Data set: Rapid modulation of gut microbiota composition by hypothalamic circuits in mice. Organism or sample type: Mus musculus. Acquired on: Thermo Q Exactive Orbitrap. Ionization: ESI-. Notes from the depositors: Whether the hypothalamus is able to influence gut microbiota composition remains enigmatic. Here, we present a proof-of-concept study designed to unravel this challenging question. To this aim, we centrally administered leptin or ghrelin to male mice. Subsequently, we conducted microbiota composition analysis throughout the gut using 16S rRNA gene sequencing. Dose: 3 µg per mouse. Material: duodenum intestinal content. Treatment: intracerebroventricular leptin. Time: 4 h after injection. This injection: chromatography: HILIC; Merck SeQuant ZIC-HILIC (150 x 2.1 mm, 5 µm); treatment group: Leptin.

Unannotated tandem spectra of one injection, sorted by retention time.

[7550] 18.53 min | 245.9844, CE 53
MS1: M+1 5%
large (20-100%):
61.9884
small (0-20%):
145.1002

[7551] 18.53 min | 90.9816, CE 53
large (20-100%):
68.2070,68.0806,64.4197

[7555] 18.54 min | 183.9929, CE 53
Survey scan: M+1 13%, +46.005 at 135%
large (20-100%):
68.9959,69.9993,113.9907
small (0-20%):
91.9929,91.9876,71.9469

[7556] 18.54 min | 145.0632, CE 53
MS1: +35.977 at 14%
large (20-100%):
91.9899,84.3522,72.7264,59.8680,66.9096,90.5549,53.3267,71.8976,71.4167,51.1930

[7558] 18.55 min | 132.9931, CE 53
large (20-100%):
68.9959,115.0052,71.0140,61.9894

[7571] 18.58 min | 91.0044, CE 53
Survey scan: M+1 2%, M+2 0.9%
large (20-100%):
82.9242,53.0510,74.7973,71.3589,68.1810

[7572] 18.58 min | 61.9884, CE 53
large (20-100%):
61.9884

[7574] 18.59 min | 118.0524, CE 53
large (20-100%):
74.0252,118.0522,72.0093,58.9503,88.9111,69.9871,53.9529

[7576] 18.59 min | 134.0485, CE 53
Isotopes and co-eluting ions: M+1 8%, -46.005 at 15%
large (20-100%):
134.0486,107.0379,92.0261
small (0-20%):
73.5498,59.6048

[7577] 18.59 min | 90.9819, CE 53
large (20-100%):
80.9356,84.2940,71.4021,70.4056,54.2023,69.7246,76.0129,66.6654,65.2608,60.0789

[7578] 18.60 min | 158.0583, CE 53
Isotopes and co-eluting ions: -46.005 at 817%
large (20-100%):
61.9884,112.0531,91.9897
small (0-20%):
144.8191,73.8927,100.1147,57.9759

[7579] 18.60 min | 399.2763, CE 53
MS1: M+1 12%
large (20-100%):
91.9921,183.7948,304.9358,135.0222,141.9585,53.0475

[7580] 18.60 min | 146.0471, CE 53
large (20-100%):
61.9883,91.9904,107.3582,81.8569,62.2555,57.2625,50.3736

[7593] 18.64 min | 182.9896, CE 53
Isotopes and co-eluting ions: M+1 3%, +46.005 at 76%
large (20-100%):
68.9959,112.9872

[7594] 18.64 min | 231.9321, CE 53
large (20-100%):
99.9270,61.9885,142.1235,166.0324,114.8583,81.0940,50.9297

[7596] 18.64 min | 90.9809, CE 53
large (20-100%):
84.9326,62.5859,64.3120,59.3574,67.1289,56.7476

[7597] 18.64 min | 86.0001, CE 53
large (20-100%):
86.0002,60.5050

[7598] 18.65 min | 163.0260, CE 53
large (20-100%):
61.9883,91.9921,107.0924,76.9148,67.0706,71.9388

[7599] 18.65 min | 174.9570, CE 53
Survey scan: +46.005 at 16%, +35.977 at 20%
large (20-100%):
91.9912,118.9680,51.3915,79.2962

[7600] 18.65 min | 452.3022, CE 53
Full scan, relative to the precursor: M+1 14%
large (20-100%):
91.9903,203.0641,158.0097,195.0507,215.2064,122.8558,51.9964

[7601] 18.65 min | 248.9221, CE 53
large (20-100%):
58.5684,218.7650,65.5794,51.7588,60.3645,50.6173,62.8572

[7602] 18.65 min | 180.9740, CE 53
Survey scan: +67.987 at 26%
large (20-100%):
92.9211,166.9742,135.0339,91.9892,92.0266

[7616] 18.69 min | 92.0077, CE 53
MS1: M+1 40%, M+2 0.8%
large (20-100%):
67.9753,55.8982,56.9251

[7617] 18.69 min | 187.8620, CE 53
large (20-100%):
61.9884,141.8695,159.8801
small (0-20%):
187.8624

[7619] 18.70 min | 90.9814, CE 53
large (20-100%):
69.3219,78.8075,71.8785,67.9354,75.2723,64.8476,63.0434

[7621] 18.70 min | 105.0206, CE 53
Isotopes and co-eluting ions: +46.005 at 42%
large (20-100%):
59.0138
small (0-20%):
91.9891,91.9942,69.9454

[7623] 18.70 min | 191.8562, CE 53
large (20-100%):
61.9884,145.8638,91.9889,163.8749
small (0-20%):
91.9939,80.8962

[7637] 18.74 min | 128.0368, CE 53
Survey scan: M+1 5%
large (20-100%):
128.0368
small (0-20%):
90.9321,58.1682,73.7828,51.1899

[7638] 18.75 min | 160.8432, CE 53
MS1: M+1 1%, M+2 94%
large (20-100%):
160.8438
small (0-20%):
76.9759,144.0986,143.9034,78.9596,64.0370,57.0194

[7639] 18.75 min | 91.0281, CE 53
large (20-100%):
65.4543

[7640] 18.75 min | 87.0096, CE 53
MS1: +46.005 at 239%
large (20-100%):
61.9141,60.2197,63.2202,59.8499

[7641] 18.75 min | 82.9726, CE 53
large (20-100%):
51.8920

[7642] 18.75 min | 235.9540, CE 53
large (20-100%):
61.9884
small (0-20%):
127.0266,111.1365,96.9554,66.9451,121.1189,51.0201

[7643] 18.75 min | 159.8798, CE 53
large (20-100%):
61.9885,159.8798,94.8606,91.9924

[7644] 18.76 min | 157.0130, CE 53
large (20-100%):
89.0252,91.9907,152.9016,70.9127

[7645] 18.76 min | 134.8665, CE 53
large (20-100%):
92.0263,134.8667,65.0145,89.0252
small (0-20%):
66.0097

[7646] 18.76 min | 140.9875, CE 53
large (20-100%):
91.9920,71.3839,71.1992,105.3524,63.7938,60.7798

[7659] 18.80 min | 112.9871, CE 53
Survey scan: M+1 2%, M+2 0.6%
large (20-100%):
68.9959

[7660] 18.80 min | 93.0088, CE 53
large (20-100%):
78.5905

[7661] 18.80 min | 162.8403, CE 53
large (20-100%):
162.8407,61.9885
small (0-20%):
127.6327,115.2645,130.0587,60.7742,80.6173,51.2407

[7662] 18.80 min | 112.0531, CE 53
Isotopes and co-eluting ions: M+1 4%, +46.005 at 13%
large (20-100%):
112.0532
small (0-20%):
91.9909,61.4599,60.3507

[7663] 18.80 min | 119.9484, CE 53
large (20-100%):
61.9884
small (0-20%):
78.7441,68.0468,65.0034,61.7958

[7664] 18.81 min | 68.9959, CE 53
large (20-100%):
55.4618

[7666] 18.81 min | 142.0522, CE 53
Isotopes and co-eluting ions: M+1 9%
large (20-100%):
91.9922,90.0839,114.9797,71.0453

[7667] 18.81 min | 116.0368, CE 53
large (20-100%):
91.9911,92.7096,82.7467,97.2614,89.1544,86.6627,56.4792,64.3791

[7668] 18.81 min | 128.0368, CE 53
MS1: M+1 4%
large (20-100%):
84.9437,73.5261,84.6390,65.0669,53.2143

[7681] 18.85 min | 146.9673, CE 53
large (20-100%):
61.9885

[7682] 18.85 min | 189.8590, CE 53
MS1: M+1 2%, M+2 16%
large (20-100%):
61.9884,143.8667,161.8769
small (0-20%):
128.0845

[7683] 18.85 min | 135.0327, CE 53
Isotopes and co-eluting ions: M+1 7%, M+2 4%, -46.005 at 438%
large (20-100%):
92.0263,135.0328,65.0146
small (0-20%):
66.0099,89.0251

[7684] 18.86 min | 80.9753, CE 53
large (20-100%):
64.9521,69.3918,77.2319,56.5748

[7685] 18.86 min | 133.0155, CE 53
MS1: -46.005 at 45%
large (20-100%):
71.0141,68.9960,115.0057,86.0925

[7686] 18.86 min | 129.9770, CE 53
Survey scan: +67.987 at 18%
large (20-100%):
61.9884
small (0-20%):
88.0411,76.5630

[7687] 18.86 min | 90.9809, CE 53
large (20-100%):
88.2574,56.2210,55.1805,52.1623,51.3292

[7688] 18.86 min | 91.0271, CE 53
large (20-100%):
86.2112,58.6632,53.1234,52.1497,54.9515

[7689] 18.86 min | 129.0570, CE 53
large (20-100%):
84.9440,91.9916,125.2647,99.2817,102.6510,83.8037,70.4045,72.7272

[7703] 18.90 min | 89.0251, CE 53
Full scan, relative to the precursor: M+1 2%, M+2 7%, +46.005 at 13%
large (20-100%):
89.0252
small (0-20%):
71.0140,67.7043,50.4775

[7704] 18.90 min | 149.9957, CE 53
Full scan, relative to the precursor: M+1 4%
large (20-100%):
149.9961,126.5111,98.3442,115.8227,68.4935,56.3386,61.5116,56.3016

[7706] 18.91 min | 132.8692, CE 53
large (20-100%):
132.8694,68.9959,71.0140,115.0050,91.9898
small (0-20%):
65.0308,53.9099,57.0199

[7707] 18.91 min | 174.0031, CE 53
large (20-100%):
61.9884,91.9924
small (0-20%):
143.6416,68.7967,74.4213,53.5429,74.9325,118.4172

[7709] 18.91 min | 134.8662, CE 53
large (20-100%):
92.0263,134.8670,65.0146,89.0253
small (0-20%):
66.0099,61.0572
